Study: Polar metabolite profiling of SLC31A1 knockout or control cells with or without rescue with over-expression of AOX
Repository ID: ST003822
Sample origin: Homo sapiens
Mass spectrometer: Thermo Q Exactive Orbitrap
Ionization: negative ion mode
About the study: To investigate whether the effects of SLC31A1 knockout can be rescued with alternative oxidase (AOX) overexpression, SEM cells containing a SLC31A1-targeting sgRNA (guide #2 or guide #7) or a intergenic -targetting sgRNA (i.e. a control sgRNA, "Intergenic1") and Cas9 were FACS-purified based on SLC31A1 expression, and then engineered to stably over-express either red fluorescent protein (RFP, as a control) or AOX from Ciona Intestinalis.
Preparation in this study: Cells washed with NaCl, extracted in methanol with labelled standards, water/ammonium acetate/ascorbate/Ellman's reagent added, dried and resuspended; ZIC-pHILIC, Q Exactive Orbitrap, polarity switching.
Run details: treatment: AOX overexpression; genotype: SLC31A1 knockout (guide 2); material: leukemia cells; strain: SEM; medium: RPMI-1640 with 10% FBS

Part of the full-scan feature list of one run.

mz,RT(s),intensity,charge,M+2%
175.486,214,1.8e6,-,-
175.982,214,1.8e6,-,-
229.016,214,1.7e6,-,-
155.967,215,2.1e6,-,-
110.991,217,2.2e7,-,-
174.984,217,1.1e7,-,-
261.974,220,3.1e6,-,-
197.481,220,2.1e6,-,-
138.991,220,1.8e6,-,-
262.988,221,1.7e6,-,-
153.993,221,1.0e7,-,-
257.945,223,2.4e6,-,-
106.996,223,4.0e6,-,-
257.868,223,3.5e6,-,-
229.016,223,1.8e6,-,-
138.986,224,2.6e8,-,-
154.996,224,2.4e6,-,-
188.984,224,1.9e6,-,-
822.914,226,4.2e6,-,-
395.173,226,3.2e6,-,-
394.750,226,2.0e6,-,-
112.987,226,1.9e6,-,-
277.992,227,2.5e6,-,-
153.993,229,9.2e6,-,-
394.987,229,5.5e6,-,-
94.996,229,3.5e6,-,-
243.986,229,1.8e6,-,-
258.010,231,7.6e6,-,-
110.991,232,2.8e7,-,-
107.991,232,7.8e6,-,-
258.000,232,5.3e6,-,-
106.996,232,5.2e6,-,-
184.023,232,2.6e6,-,-
123.999,233,6.8e6,-,-
201.002,233,2.0e6,-,-
257.963,235,6.1e6,-,-
306.967,235,3.2e6,-,-
353.975,235,1.9e6,-,-
110.991,236,2.7e7,-,-
257.874,236,5.1e6,-,-
